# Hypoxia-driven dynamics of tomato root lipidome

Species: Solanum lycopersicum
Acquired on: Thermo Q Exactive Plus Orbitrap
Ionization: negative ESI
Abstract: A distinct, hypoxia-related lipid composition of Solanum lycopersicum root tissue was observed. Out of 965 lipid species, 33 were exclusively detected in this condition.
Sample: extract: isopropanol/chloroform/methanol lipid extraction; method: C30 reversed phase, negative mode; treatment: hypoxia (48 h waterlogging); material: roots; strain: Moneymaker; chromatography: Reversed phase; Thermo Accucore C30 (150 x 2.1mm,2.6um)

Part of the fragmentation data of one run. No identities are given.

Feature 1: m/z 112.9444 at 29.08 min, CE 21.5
68.9942	100

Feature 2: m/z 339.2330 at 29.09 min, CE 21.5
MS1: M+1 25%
339.2329	100
163.1115	4

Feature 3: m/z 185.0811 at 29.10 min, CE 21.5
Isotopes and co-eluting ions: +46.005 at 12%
156.8937	100
140.8987	73
141.0909	65
185.0812	33
125.0958	18
123.0804	10
167.0704	6
113.0955	6
97.0644	5
138.8896	5
110.8945	4
127.8875	4

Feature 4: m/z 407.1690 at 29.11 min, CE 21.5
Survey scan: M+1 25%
112.9842	100
68.9943	5
77.8950	4
246.1326	4

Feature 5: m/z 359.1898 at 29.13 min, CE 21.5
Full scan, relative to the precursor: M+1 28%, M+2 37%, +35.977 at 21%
233.1654	100
112.9838	66
295.1824	29
160.0358	28
210.8962	25

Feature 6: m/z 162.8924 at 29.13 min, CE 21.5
162.8926	100
119.0487	6
118.9910	5
52.0611	1

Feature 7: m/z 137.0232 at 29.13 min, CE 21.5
137.0231	100
93.0332	97
108.0203	19
93.0444	14

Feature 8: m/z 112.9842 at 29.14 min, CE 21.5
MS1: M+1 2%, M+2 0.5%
68.9942	100
112.9842	10

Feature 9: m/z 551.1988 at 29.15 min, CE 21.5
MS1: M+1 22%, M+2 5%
112.9842	100
68.9942	11

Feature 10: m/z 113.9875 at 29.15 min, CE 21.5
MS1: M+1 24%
68.9943	100
69.9976	87
113.9875	19
59.0486	5
97.9297	4

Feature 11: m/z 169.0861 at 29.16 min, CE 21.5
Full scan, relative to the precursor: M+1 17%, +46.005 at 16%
125.0959	100
169.0860	47
134.8638	11
97.0646	9
125.0594	9
71.0488	7
132.8664	6
134.8934	5
75.8865	4
83.0485	4

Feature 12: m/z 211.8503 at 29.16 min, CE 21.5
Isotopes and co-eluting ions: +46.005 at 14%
179.8582	100
180.8584	34
211.8487	14
118.9230	4

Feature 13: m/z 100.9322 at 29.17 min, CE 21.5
100.9321	100
75.9560	1
60.0451	1

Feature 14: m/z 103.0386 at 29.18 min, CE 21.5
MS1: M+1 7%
57.0331	100
59.0486	30
103.0387	20
61.9868	16
100.9244	7

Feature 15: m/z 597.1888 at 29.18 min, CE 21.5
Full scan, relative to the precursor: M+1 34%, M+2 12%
158.9745	100
115.9194	47
100.9322	16
112.9843	12
522.9857	4
357.3374	4

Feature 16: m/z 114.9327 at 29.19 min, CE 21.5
114.9327	100
68.9942	57
99.9243	42
97.9299	13
71.0487	7
71.0122	6

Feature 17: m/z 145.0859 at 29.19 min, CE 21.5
115.9194	100
100.9322	38
145.0860	19
101.0592	18
83.0488	17
116.9195	10
99.0802	6
99.9243	5

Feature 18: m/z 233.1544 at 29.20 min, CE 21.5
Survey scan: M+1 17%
233.1525	100
138.9987	18
112.9841	6
188.9417	5
200.9393	5
201.9404	4
200.8658	3
201.8639	2
159.0649	2
144.9511	2
137.0031	2
159.8932	2
176.9411	2
83.0488	1
158.8916	1
189.9405	1
88.0068	1
115.9191	1
94.0178	1

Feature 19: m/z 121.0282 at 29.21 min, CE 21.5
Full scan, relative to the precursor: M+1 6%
121.0282	100
94.0285	3
118.9375	2
55.9664	2

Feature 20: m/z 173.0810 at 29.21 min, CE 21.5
173.0810	100
111.0801	61
129.8779	11
112.9841	10
129.0907	8
59.0123	6
78.9529	5
129.0538	5
76.9574	4
116.9271	4
99.9243	3
127.1114	3
132.9805	3
57.0329	3

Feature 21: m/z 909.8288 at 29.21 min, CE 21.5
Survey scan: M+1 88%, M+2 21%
909.8271	100
863.8203	67
819.8296	28
865.8389	13
534.0433	9
487.5443	8
178.9769	8
424.1001	7

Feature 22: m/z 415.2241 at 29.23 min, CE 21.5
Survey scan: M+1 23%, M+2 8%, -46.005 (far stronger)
71.0910	100
71.0952	85
384.9881	43
178.2066	35
200.9191	34
95.0992	33
216.1489	32

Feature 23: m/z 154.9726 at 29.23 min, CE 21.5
112.9842	100
60.9856	26
68.9942	16
58.9899	12

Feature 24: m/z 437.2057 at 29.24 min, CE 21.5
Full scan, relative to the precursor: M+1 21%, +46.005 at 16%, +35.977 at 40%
112.9842	100
68.9943	12

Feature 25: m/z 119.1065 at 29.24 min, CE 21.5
100.9244	100
101.9227	61
99.9241	59
61.9867	55
79.8838	30
74.0630	29
93.1271	29

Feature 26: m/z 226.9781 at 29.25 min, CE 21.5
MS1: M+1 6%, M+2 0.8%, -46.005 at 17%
112.9842	100
68.9942	9

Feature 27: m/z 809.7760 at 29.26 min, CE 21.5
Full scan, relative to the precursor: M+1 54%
809.7758	100
89.9779	6
765.7870	3
89.9716	1

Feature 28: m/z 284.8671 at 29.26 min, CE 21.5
252.8769	100
158.8892	11
112.9842	6

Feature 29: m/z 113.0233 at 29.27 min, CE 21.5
68.9942	100

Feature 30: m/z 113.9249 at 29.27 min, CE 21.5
68.9942	100
69.9976	81
113.9249	23
57.0330	4
97.9298	4

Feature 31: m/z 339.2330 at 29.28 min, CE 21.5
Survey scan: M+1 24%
339.2328	100
163.1114	4

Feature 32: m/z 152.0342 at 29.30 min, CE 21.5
152.0341	100
122.0364	6
120.8955	4
133.8268	3

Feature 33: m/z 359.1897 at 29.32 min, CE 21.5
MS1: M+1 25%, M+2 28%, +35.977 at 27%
112.9841	100
233.1663	89
295.1832	67
359.1850	39
326.0247	32
234.9443	29
64.0473	28

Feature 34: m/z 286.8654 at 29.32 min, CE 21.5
254.8752	100
112.9839	17
160.8872	12
286.8647	4

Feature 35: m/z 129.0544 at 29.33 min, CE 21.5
85.0281	100
70.9025	87
101.0229	33
70.8983	29
61.9868	28
129.0544	25
70.8968	24

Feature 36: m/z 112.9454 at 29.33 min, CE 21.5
68.9943	100

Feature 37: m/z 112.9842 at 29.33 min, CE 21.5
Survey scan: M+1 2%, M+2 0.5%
68.9942	100
112.9842	11

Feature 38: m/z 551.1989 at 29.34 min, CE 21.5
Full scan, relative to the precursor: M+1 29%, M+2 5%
112.9842	100
68.9942	11

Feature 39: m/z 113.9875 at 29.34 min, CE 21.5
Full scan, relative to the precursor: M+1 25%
68.9942	100
69.9976	87
113.9875	15
59.0487	8
57.0330	5

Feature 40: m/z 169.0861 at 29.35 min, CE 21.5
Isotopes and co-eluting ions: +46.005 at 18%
125.0959	100
169.0860	47
134.8640	14
125.0596	12
134.8934	9
97.0644	8
83.0487	5
71.0489	5
132.8656	4

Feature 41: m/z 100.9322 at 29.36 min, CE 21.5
100.9322	100
57.0330	2
83.9667	2
53.0712	1

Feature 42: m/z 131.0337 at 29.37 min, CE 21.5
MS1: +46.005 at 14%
87.0435	100
113.9250	51
131.0339	40
85.0645	25
99.9242	20
62.9044	13
61.9803	13
59.0124	13
68.0149	12

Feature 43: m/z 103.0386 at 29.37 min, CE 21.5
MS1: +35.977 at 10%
57.0331	100
59.0488	29
103.0386	23
61.9868	12

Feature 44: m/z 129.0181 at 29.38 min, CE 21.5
69.9389	100
69.9432	95
85.0279	68
129.0179	42
101.0228	34

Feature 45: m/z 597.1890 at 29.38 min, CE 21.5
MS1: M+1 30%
158.9744	100
115.9194	43
70.0402	35
100.9322	17
112.9841	14
228.8634	4
91.0204	4

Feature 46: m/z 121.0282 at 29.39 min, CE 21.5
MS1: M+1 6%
121.0282	100
70.1636	11
70.1679	7
61.9866	3
94.0283	3
97.3757	3
53.3699	2

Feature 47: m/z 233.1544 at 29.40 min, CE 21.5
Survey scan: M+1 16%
233.1525	100
138.9987	19
112.9841	7
188.9417	6
201.9396	5
200.9394	4
200.8658	4
201.8640	2
159.0654	2
176.9409	2
83.0487	1
100.9244	1
158.8918	1
108.8525	1
159.8940	1
77.0840	1

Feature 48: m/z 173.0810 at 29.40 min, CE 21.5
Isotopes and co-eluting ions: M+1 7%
173.0809	100
111.0802	49
112.9841	11
129.8780	10
59.0122	10
129.0910	5
78.9530	5
129.0545	5
127.1114	4
61.9866	4
116.9272	3
76.9576	3
145.0851	3
89.0228	3
71.0123	2
137.9976	2

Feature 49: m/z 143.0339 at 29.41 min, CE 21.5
113.9248	100
99.0437	68
61.9868	54
65.9413	38
65.9221	38

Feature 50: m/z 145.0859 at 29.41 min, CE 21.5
115.9194	100
100.9322	41
101.0594	29
83.0487	22
145.0858	16
99.0805	13
116.9194	9
99.9242	8

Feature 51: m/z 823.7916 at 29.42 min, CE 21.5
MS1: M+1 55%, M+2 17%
823.7912	100
91.5351	6
69.3062	4
779.7997	3
91.5287	1
